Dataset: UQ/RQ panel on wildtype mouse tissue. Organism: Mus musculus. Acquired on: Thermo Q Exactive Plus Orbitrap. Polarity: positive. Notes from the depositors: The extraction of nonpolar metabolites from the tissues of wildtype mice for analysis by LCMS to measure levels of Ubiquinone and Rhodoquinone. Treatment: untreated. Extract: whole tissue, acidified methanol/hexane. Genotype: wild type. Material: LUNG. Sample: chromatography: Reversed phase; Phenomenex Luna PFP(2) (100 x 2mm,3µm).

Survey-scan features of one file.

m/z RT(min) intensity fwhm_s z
675.507 0.92 1.6e4 12 -
898.612 0.92 2.4e4 3 -
759.223 0.92 1.8e4 31 -
838.545 0.92 1.8e4 5 -
780.566 0.93 2.4e4 12 -
773.540 0.93 2.1e4 7 -
693.535 0.93 1.8e4 1 -
836.517 0.94 4.4e4 2 1
789.638 0.94 2.6e4 19 -
925.513 0.94 2.2e4 16 -
941.485 0.94 1.8e4 18 -
664.697 0.94 2.8e4 2 -
854.587 0.94 4.0e4 3 -
664.229 0.94 2.8e4 2 -
811.584 0.94 1.8e4 1 -
601.518 0.94 1.8e4 12 1
692.525 0.95 4.2e4 18 1
746.502 0.95 2.3e4 3 -
820.603 0.95 2.9e4 3 1
604.424 0.95 2.3e4 1 -
855.578 0.95 1.5e4 5 -
680.459 0.96 2.1e4 2 -
859.530 0.96 2.0e4 9 -
610.184 0.96 1.7e4 51 -
819.586 0.96 3.1e4 34 -
620.648 0.96 2.5e4 2 -
620.224 0.97 2.7e4 2 1
863.564 0.97 1.6e4 5 -
648.462 0.97 1.7e4 1 -
830.501 0.98 2.1e4 5 -
734.572 0.98 3.2e4 32 -
763.551 0.99 3.2e4 14 -
773.531 0.99 1.9e4 1 -
765.539 1.02 2.8e4 30 -
810.602 1.02 2.9e4 2 -
625.519 1.03 2.0e4 30 -
858.520 1.03 1.9e4 8 -
680.482 1.03 1.6e4 8 1
836.519 1.04 4.5e4 5 -
810.613 1.04 2.9e4 34 -
836.543 1.06 4.0e4 2 -
858.516 1.06 1.5e4 2 -
635.454 1.07 2.4e4 4 -
773.531 1.07 1.8e4 16 -
601.474 1.07 1.6e4 2 -
813.528 1.09 1.8e4 12 -
601.461 1.10 3.3e4 1 1
806.512 1.10 1.5e4 2 -
615.488 1.10 1.7e4 3 -
852.509 1.12 1.5e4 9 -
809.515 1.14 1.6e4 11 -
731.603 1.15 1.5e4 5 -
835.601 1.16 1.6e4 1 -
722.516 1.16 1.6e4 2 -
736.481 1.16 1.7e4 1 1
659.514 1.16 1.7e4 3 -
741.529 1.17 3.2e4 58 -
731.621 1.17 1.5e4 1 -
813.515 1.17 1.9e4 1 -
838.531 1.18 1.6e4 1 -
672.527 1.18 3.7e4 4 1
731.606 1.19 1.5e4 1 -
880.599 1.20 1.8e4 4 -
692.522 1.20 2.7e4 2 -
830.502 1.20 2.0e4 11 -
834.619 1.21 4.1e4 4 -
830.490 1.21 1.8e4 2 -
834.595 1.22 3.6e4 2 -
813.531 1.22 1.7e4 2 -
692.533 1.24 2.9e4 1 -
730.551 1.24 2.5e4 6 -
648.432 1.26 2.3e4 2 1
686.201 1.26 1.5e4 52 -
730.564 1.27 3.9e4 5 -
852.507 1.27 1.7e4 11 -
692.525 1.27 3.4e4 26 1
803.578 1.27 1.5e4 25 -
835.623 1.28 2.0e4 4 -
834.595 1.28 3.7e4 3 -
804.599 1.29 1.9e4 2 1
838.539 1.30 1.5e4 10 -
804.579 1.30 1.7e4 3 -
834.621 1.31 4.1e4 4 -
858.517 1.31 1.9e4 9 -
806.488 1.32 2.2e4 2 -
721.552 1.32 1.8e4 29 -
835.601 1.32 1.8e4 1 -
604.410 1.33 2.2e4 3 1
834.596 1.33 3.5e4 2 -
808.500 1.33 2.5e4 36 -
830.505 1.34 1.8e4 15 -
806.492 1.35 2.1e4 2 -
758.230 1.36 1.6e4 2 3
762.548 1.37 3.2e4 2 1
730.546 1.37 1.6e4 4 -
857.520 1.37 1.6e4 43 -
717.531 1.38 2.2e4 13 -
840.559 1.38 1.6e4 10 1
858.519 1.39 1.7e4 3 -
830.493 1.40 2.0e4 2 -
